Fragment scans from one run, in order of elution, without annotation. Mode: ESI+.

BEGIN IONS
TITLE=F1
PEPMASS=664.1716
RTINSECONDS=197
136.061 28
231.041 20
257.124 8
293.098 19
325.095 10
437.151 42
535.048 10
566.195 57
662.261 8
664.173 100
END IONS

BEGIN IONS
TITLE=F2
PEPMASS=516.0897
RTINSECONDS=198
97.025 4
119.035 5
136.060 100
137.062 8
250.091 4
287.000 3
331.052 3
429.023 4
502.068 6
516.091 54
END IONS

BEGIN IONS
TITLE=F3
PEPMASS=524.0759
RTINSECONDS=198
136.063 100
177.035 15
220.021 13
347.015 21
348.066 22
428.050 17
498.493 63
500.489 13
507.504 21
524.077 36
END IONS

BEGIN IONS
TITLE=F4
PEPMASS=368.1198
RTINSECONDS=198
136.063 22
152.052 11
162.073 18
252.072 100
346.696 13
350.159 11
352.384 14
365.829 14
366.053 12
368.117 52
END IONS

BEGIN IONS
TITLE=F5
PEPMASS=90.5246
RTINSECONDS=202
78.002 18
85.993 10
87.004 100
87.511 12
88.521 11
88.687 5
END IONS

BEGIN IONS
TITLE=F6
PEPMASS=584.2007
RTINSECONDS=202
136.057 8
149.072 12
177.031 19
181.046 10
231.042 15
325.098 51
454.146 36
455.163 9
531.124 9
584.208 100
END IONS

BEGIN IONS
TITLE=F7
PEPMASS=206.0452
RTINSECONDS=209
86.004 12
115.940 10
119.080 9
131.977 10
132.012 50
160.041 78
165.966 11
183.023 21
188.072 20
206.047 100
END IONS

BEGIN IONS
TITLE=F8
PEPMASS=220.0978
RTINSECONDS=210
98.974 20
116.986 39
128.937 9
134.992 14
140.913 8
146.995 9
148.045 32
174.052 14
195.015 14
220.098 100
END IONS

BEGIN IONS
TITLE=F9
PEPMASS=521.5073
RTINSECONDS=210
319.140 22
407.417 18
483.753 17
498.492 100
498.990 27
499.993 17
507.501 19
518.705 21
519.162 16
519.287 35
END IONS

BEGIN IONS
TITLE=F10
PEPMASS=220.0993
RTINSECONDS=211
98.973 26
116.985 13
160.989 10
165.088 10
174.055 16
177.006 18
184.034 9
201.080 10
215.052 13
220.097 100
END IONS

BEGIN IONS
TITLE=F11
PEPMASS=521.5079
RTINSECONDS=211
95.008 9
129.102 11
136.063 15
173.057 10
415.711 10
491.933 10
498.495 100
498.987 26
507.497 54
519.945 20
END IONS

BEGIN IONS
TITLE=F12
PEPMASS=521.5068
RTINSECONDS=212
283.145 14
433.943 20
442.488 17
481.202 13
489.495 14
498.491 100
498.986 26
507.506 38
516.481 16
518.924 13
END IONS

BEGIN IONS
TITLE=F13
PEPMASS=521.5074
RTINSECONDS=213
127.086 23
227.100 19
236.959 23
442.483 21
451.485 22
461.496 21
498.490 100
498.994 28
500.483 19
507.499 62
END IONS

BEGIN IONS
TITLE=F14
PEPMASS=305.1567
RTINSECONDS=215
136.971 12
159.110 10
186.012 9
191.974 10
200.040 11
236.110 15
245.125 11
303.049 11
303.130 10
305.155 100
END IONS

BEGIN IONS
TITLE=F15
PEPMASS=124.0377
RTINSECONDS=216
80.048 3
83.073 2
90.947 3
99.950 3
109.037 3
113.961 17
124.038 100
END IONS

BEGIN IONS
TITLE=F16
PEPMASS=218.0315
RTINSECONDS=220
98.974 90
116.984 23
123.081 31
134.929 32
158.993 44
176.978 35
177.008 100
194.982 23
195.026 42
205.056 34
END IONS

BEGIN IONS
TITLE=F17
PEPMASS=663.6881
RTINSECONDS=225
129.102 17
187.144 46
243.130 11
309.031 11
323.190 12
359.198 16
442.204 12
493.260 13
660.294 12
663.689 100
END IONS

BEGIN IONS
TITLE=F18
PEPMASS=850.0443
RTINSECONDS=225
291.958 11
404.884 9
431.941 8
563.963 9
640.025 9
675.978 15
808.000 100
809.014 15
810.467 10
850.052 53
END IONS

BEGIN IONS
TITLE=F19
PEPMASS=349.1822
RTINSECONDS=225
110.065 9
112.117 11
129.103 31
132.098 10
136.062 9
201.069 10
235.052 11
244.861 11
332.093 14
349.180 100
END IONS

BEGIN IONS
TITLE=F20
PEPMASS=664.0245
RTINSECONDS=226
129.101 28
171.112 11
187.143 21
188.145 12
336.047 15
541.920 12
612.857 11
662.166 20
662.322 13
664.029 100
END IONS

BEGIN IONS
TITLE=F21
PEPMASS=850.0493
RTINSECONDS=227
189.091 12
467.476 7
543.961 9
609.551 8
729.541 7
807.997 100
809.007 12
809.074 8
810.006 12
850.053 43
END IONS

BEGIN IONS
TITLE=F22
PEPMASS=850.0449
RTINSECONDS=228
236.962 6
299.930 11
449.956 7
522.186 6
569.974 7
675.983 6
807.994 100
808.989 15
810.011 7
850.049 30
END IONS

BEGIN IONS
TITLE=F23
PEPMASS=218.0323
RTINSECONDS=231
116.985 33
153.020 30
158.007 100
158.974 44
158.994 37
172.064 32
177.003 89
185.940 30
191.996 43
200.089 28
END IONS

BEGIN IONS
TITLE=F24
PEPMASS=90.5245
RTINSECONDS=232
77.998 35
79.016 19
87.003 100
88.019 25
END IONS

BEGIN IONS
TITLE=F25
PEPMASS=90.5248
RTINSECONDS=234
77.999 15
78.499 12
87.003 100
88.023 42
88.522 10
88.544 5
90.525 8
END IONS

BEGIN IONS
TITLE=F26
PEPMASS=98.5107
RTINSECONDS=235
77.998 33
87.003 100
96.008 52
END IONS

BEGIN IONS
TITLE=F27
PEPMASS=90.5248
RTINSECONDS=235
77.997 14
79.019 12
87.003 100
88.005 8
88.022 11
END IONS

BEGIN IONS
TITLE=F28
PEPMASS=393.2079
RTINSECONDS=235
86.093 10
129.099 7
197.099 7
227.083 6
239.987 8
278.993 8
312.956 7
367.124 10
374.218 8
393.210 100
END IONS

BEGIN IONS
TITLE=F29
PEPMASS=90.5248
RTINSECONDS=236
77.999 9
79.014 12
81.959 9
82.018 14
87.003 100
88.001 11
88.020 14
END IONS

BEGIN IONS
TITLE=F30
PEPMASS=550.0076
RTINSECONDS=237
115.956 21
133.970 17
136.059 18
161.007 21
222.085 17
469.402 16
526.509 49
526.992 100
538.498 40
540.503 27
END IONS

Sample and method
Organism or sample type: Mus musculus
Acquired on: maXis
Dataset: CalTech murine model autism study
Tags: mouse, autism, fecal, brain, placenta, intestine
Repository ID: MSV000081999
